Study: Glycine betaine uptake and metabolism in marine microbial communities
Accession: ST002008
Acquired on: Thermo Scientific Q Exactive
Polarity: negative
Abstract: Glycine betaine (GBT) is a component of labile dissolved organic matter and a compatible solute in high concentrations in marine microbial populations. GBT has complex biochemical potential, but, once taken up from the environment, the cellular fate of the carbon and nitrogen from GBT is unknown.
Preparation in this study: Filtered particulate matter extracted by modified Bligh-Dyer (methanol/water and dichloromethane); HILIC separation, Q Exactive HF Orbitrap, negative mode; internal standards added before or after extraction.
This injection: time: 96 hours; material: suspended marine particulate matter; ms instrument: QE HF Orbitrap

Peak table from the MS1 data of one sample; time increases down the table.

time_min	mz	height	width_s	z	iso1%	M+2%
7.33	263.7395	1.5e5	20	-	-	-
7.34	60.8696	8.0e5	12	-	-	-
7.34	128.0343	7.9e5	58	-	-	-
7.34	184.8223	7.7e5	46	-	-	-
7.34	392.8196	6.7e5	17	-	-	-
7.34	180.8414	6.2e5	37	-	-	-
7.36	219.8975	1.7e5	7	-	-	-
7.37	160.8421	4.5e5	31	-	-	-
7.37	221.8954	3.0e5	24	-	-	-
7.37	171.0667	2.4e5	5	-	-	-
7.37	227.9757	2.3e5	15	-	-	-
7.37	61.0091	2.1e5	24	-	-	-
7.37	115.0389	1.5e5	35	-	-	-
7.37	301.6737	1.3e5	4	-	-	-
7.39	61.1144	8.1e5	17	-	-	-
7.39	145.0510	5.9e5	7	-	-	-
7.39	61.0360	2.6e5	15	-	-	-
7.39	131.0353	1.7e5	7	-	-	-
7.39	133.0509	1.4e5	7	-	-	-
7.40	61.0167	7.2e5	5	-	-	-
7.40	169.8488	4.9e5	37	-	-	-
7.40	220.7665	2.0e5	21	-	-	-
7.40	370.6470	1.4e5	32	-	-	-
7.42	364.6484	2.0e5	27	-	-	-
7.42	223.8932	1.6e5	16	-	-	-
7.42	193.0501	1.5e5	12	-	-	-
7.44	178.8434	6.5e5	37	-	-	-
7.45	394.8173	1.9e5	24	-	-	-
7.47	60.9566	3.4e5	39	-	-	-
7.48	260.7408	4.3e5	23	-	-	-
7.48	368.6477	2.1e5	29	-	-	-
7.48	95.9790	1.7e5	48	-	-	-
7.48	102.0548	1.1e5	7	-	-	-
7.50	366.6478	2.3e5	30	-	-	-
7.50	227.9781	2.0e5	6	-	-	-
7.51	306.6782	7.1e5	48	-	-	-
7.51	61.0270	3.6e5	17	-	-	-
7.51	307.6776	2.6e5	44	-	-	-
7.51	210.0591	1.3e5	20	-	-	-
7.53	180.8263	7.3e5	46	-	-	-
7.53	82.0398	6.0e5	6	-	-	-
7.53	68.0130	5.9e5	4	-	-	-
7.53	82.0286	5.6e5	4	-	-	-
7.53	123.0553	3.4e5	14	-	-	-
7.53	111.0552	3.1e5	5	-	-	-
7.53	138.0662	2.9e5	7	-	-	-
7.53	81.0446	2.8e5	14	-	-	-
7.53	114.0185	2.1e5	6	-	-	-
7.53	101.0232	1.0e5	11	-	-	-
7.54	145.0510	8.2e5	4	-	-	-
7.54	65.0133	7.7e5	6	-	-	-
7.54	132.0557	7.7e5	5	-	-	-
7.54	91.0290	6.3e5	5	-	-	-
7.54	92.0242	5.7e5	4	-	-	-
7.54	120.0556	3.9e5	5	-	-	-
7.54	105.0446	3.7e5	7	-	-	-
7.54	186.0779	3.6e5	6	-	-	-
7.54	134.0350	3.2e5	10	-	-	-
7.54	130.0400	3.2e5	10	-	-	-
7.54	159.0668	2.9e5	5	-	-	-
7.54	94.9126	2.6e5	7	-	-	-
7.54	150.0663	2.4e5	5	-	-	-
7.56	96.9105	2.2e5	14	-	-	-
7.56	303.8867	1.6e5	13	-	-	-
7.56	111.0189	1.3e5	6	-	-	-
7.57	308.6763	3.4e5	44	-	-	-
7.59	98.0236	3.0e5	52	-	-	-
7.59	112.9981	1.6e5	32	-	-	-
7.61	302.6826	6.9e5	46	-	-	-
7.62	224.7625	3.1e5	45	-	-	-
7.62	284.7333	1.5e5	11	-	-	-
7.62	102.0549	1.2e5	10	-	-	-
7.64	61.0265	3.0e5	7	-	-	-
7.64	213.0727	1.7e5	9	-	-	-
7.64	130.0863	1.4e5	15	-	-	-
7.64	88.0028	1.4e5	16	-	-	-
7.67	60.9671	5.4e5	5	-	-	-
7.67	298.6869	1.6e5	5	-	-	-
7.67	89.0232	1.3e5	21	-	-	-
7.68	300.6846	2.8e5	41	-	-	-
7.68	110.0348	1.6e5	4	-	-	-
7.68	107.0240	1.5e5	5	-	-	-
7.71	356.8756	2.1e5	12	-	-	-
7.71	218.8958	1.6e5	25	-	-	-
7.71	358.8737	1.4e5	11	-	-	-
7.73	227.9730	2.4e5	37	-	-	-
7.77	145.0510	8.8e5	4	-	-	-
7.77	171.0668	7.2e5	7	-	-	-
7.77	130.0400	6.8e5	3	-	-	-
7.77	131.0353	6.4e5	4	-	-	-
7.77	148.0507	6.0e5	4	-	-	-
7.77	157.0511	5.9e5	4	-	-	-
7.77	120.0556	5.7e5	4	-	-	-
7.77	118.0400	5.2e5	4	-	-	-
7.77	121.0508	4.8e5	5	-	-	-
7.77	92.0242	4.5e5	4	-	-	-
7.77	105.0447	4.4e5	4	-	-	-
7.77	133.0509	4.2e5	4	-	-	-
7.77	123.0553	4.2e5	5	-	-	-
7.77	122.0349	3.4e5	4	-	-	-
7.79	303.8866	1.6e5	5	-	-	-
7.80	301.8889	1.2e5	6	-	-	-
7.82	60.9780	2.2e5	14	-	-	-
7.86	210.0590	9.5e4	4	-	-	-
7.88	60.9672	6.1e5	5	-	-	-
7.89	222.7645	4.7e5	55	-	-	-
7.92	68.0130	2.3e5	11	-	-	-
7.92	111.0189	1.2e5	18	-	-	-
7.94	339.9042	6.2e5	24	-	-	-
7.94	60.9732	1.7e5	5	-	-	-
7.94	102.0549	1.1e5	11	-	-	-
7.97	60.8696	6.7e5	21	-	-	-
7.98	164.0345	3.3e5	15	-	-	-
7.98	171.8470	1.6e5	54	-	-	-
8.00	193.0500	1.4e5	7	-	-	-
8.00	89.0231	1.4e5	14	-	-	-
8.01	122.0844	6.5e5	13	-	-	-
8.01	61.0359	3.5e5	25	-	-	-
8.01	214.0804	1.5e5	119	-	-	-
8.03	155.0011	7.9e5	13	-	-	-
8.03	130.0400	4.7e5	5	-	-	-
8.03	118.0400	4.7e5	7	-	-	-
8.03	105.0446	4.1e5	7	-	-	-
8.03	120.0556	3.6e5	10	-	-	-
8.03	133.0509	3.0e5	9	-	-	-
8.03	293.1761	1.9e5	28	-	-	-
8.03	189.0775	1.2e5	10	-	-	-
8.04	145.0510	8.1e5	4	-	-	-
8.04	148.0507	4.1e5	3	-	-	-
8.04	82.0286	3.8e5	4	-	-	-
8.04	61.0269	3.6e5	31	-	-	-
8.04	138.0662	3.5e5	4	-	-	-
8.04	150.0663	2.8e5	17	-	-	-
8.04	122.0349	2.7e5	4	-	-	-
8.04	175.0617	2.4e5	3	-	-	-
8.04	159.0668	2.3e5	14	-	-	-
8.04	111.0552	2.1e5	10	-	-	-
8.04	96.9106	2.0e5	5	-	-	-
8.04	124.0506	1.4e5	13	-	-	-
8.06	178.0713	9.1e4	11	-	-	-
8.07	227.9761	2.0e5	23	-	-	-
8.07	131.0833	1.8e5	21	-	-	-
8.07	151.0617	1.5e5	23	-	-	-
8.07	115.0390	1.3e5	9	-	-	-
8.07	188.0925	1.3e5	8	-	-	-
8.11	92.0494	1.5e5	34	-	-	-
8.12	60.9666	8.2e5	13	-	-	-
8.12	215.0738	1.8e5	19	-	-	-
8.14	258.7330	2.3e5	7	-	-	-
8.14	177.0774	1.5e5	4	-	-	-
8.15	74.9926	6.3e5	50	-	-	-
8.15	121.0508	5.5e5	5	-	-	-
8.15	90.9702	5.0e5	26	-	-	-
8.15	165.0186	4.8e5	19	-	-	-
8.15	136.0506	3.2e5	14	-	-	-
8.15	80.0105	2.0e5	39	-	-	-
8.15	117.0182	1.5e5	15	-	-	-
8.15	114.0185	1.5e5	10	-	-	-
8.15	102.0549	1.4e5	40	-	-	-
8.15	112.9845	1.2e5	9	-	-	-
8.16	259.7316	3.0e5	8	-	-	-
8.16	125.8987	2.1e5	8	-	-	-
8.16	137.9395	1.2e5	51	-	-	-
8.16	180.8123	1.1e5	7	-	-	-
8.18	60.9568	3.6e5	28	-	-	-
8.18	257.7338	3.5e5	8	-	-	-
8.18	260.7309	2.3e5	9	-	-	-
8.18	261.7292	1.3e5	5	-	-	-
8.20	60.9785	2.1e5	9	-	-	-
8.20	89.0232	1.5e5	15	-	-	-
8.21	210.0590	1.8e5	24	-	-	-
8.21	95.9790	1.8e5	25	-	-	-
8.23	61.0019	6.6e5	5	-	-	-
8.23	346.8721	3.8e5	11	-	-	-
8.23	215.7813	3.1e5	6	-	-	-
8.23	61.0052	2.0e5	8	-	-	-
8.23	211.7858	1.9e5	10	-	-	-
8.23	212.7853	1.6e5	8	-	-	-
8.23	176.8166	1.3e5	9	-	-	-
8.24	96.9589	5.3e5	5	-	-	-
8.24	65.0133	4.2e5	6	-	-	-
8.24	213.7836	4.1e5	7	-	-	-
8.24	348.8698	3.4e5	15	-	-	-
8.24	61.0270	3.2e5	23	-	-	-
8.24	178.8145	2.6e5	11	-	-	-
8.24	218.7779	1.2e5	9	-	-	-
8.26	123.9010	4.3e5	22	-	-	-
8.26	214.7826	3.4e5	7	-	-	-
8.26	216.7803	2.5e5	10	-	-	-
8.26	147.0666	1.5e5	19	-	-	-
8.27	138.8743	3.1e5	13	-	-	-
8.27	173.8279	1.6e5	23	-	-	-
8.29	136.8765	2.6e5	11	-	-	-
8.29	61.9986	2.3e5	18	-	-	-
8.29	61.0086	1.8e5	21	-	-	-
8.35	60.9570	2.4e5	18	-	-	-
8.37	167.8359	8.5e5	22	-	-	-
8.37	136.8906	4.8e5	26	-	-	-
8.37	135.8937	1.9e5	25	-	-	-
8.37	293.1760	1.8e5	26	-	-	-
